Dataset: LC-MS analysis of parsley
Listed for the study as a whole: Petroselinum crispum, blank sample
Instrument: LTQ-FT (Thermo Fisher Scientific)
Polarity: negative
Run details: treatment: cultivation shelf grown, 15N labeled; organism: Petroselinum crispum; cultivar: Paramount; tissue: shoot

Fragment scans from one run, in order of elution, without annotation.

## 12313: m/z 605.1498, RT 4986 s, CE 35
269.161 100
443.222 13
473.233 25
544.479 4
545.276 40
560.257 5
561.259 4
563.267 56
587.478 6

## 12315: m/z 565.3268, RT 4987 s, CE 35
505.381 100

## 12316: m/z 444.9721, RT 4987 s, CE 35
381.012 100

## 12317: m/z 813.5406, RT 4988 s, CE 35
279.271 46
293.356 24
504.479 10
505.409 100
767.623 6

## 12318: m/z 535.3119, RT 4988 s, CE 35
245.953 5
253.289 41
254.224 34
279.964 6
390.198 5
489.408 31
490.248 100
491.960 12
492.750 7
500.337 4
518.230 4
521.719 4

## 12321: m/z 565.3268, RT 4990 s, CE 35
505.309 100

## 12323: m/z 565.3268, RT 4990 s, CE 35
505.404 84
506.357 100

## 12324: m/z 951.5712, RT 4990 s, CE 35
431.394 100
735.560 7
835.579 6
907.385 9
933.112 11

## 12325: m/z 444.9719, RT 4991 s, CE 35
381.060 100
427.355 3

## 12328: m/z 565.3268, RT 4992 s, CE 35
505.368 39
506.415 100

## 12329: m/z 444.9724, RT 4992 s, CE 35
381.095 100

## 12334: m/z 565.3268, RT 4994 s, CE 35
505.373 30
506.361 100

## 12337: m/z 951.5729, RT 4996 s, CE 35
279.320 12
431.404 100
505.345 19
523.237 9
607.548 3
789.616 5
805.008 4
839.813 7
879.580 6
905.051 4
907.534 7

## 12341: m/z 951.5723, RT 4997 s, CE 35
397.260 7
431.331 100
432.041 6
505.326 13
663.269 4
675.058 4
737.369 4
776.924 18
796.540 5
800.487 4
817.812 4
892.580 4
904.875 4
905.497 25
907.411 10
915.594 7
917.634 6
921.523 7
923.945 9
933.383 5

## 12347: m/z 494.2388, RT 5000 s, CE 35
292.036 3
431.317 100
448.258 5
449.712 6
456.359 8
458.367 12
475.368 10
476.186 13

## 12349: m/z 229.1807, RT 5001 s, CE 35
129.053 3
135.100 6
169.062 11
170.842 5
183.076 49
185.147 21
187.218 7
200.979 4
208.959 10
210.972 100
214.203 12

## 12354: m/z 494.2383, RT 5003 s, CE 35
396.238 6
422.282 4
431.361 100
447.774 5
448.679 10
450.071 10
456.234 9
457.394 3
472.096 5
476.329 15
477.453 8

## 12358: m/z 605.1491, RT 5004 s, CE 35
269.149 100
295.263 4
311.204 5
443.235 4
473.188 28
545.296 42
563.302 65

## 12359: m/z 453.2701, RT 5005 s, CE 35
144.952 8
289.195 8
307.331 8
407.305 100
409.425 14
435.201 11

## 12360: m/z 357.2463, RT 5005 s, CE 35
215.017 3
229.126 4
243.236 5
257.232 3
271.196 4
285.306 7
299.234 5
313.176 5
323.325 18
339.275 100
341.362 12

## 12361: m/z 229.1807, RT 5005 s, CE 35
157.058 6
169.018 8
173.985 10
181.034 3
183.091 27
185.063 14
201.005 13
209.117 4
211.104 100
213.191 24
214.255 4

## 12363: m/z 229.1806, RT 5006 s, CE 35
89.089 6
92.982 7
95.026 10
142.937 5
145.019 17
160.944 6
167.074 6
171.011 11
174.046 40
184.992 66
187.131 7
203.163 10
208.967 48
211.029 100
213.083 10

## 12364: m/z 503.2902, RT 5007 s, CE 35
305.290 100
456.929 3

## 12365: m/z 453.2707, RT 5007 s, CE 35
145.032 8
289.179 4
307.350 10
407.360 100
409.350 10
435.118 7

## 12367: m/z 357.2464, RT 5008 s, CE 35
229.291 4
271.163 5
285.307 8
313.200 6
323.399 18
339.350 100
341.233 9

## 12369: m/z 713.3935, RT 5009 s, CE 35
373.248 4
393.754 5
397.098 7
459.305 4
477.124 3
485.420 5
528.930 7
533.341 4
541.405 8
573.350 3
577.439 4
589.382 9
601.376 3
609.646 3
653.712 6
662.863 3
667.189 100
668.244 10
669.294 3
669.938 7
675.005 3
676.671 4
677.776 3
695.405 12

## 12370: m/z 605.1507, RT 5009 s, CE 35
269.168 100
311.178 5
422.253 3
443.240 7
447.266 6
455.302 5
473.179 34
545.220 31
563.227 61

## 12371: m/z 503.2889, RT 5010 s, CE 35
305.363 100
457.323 4
485.437 3

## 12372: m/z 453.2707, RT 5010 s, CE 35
144.821 4
289.236 4
407.356 100
409.319 11
435.151 8

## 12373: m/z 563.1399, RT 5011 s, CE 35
269.063 100
311.167 4
431.263 19
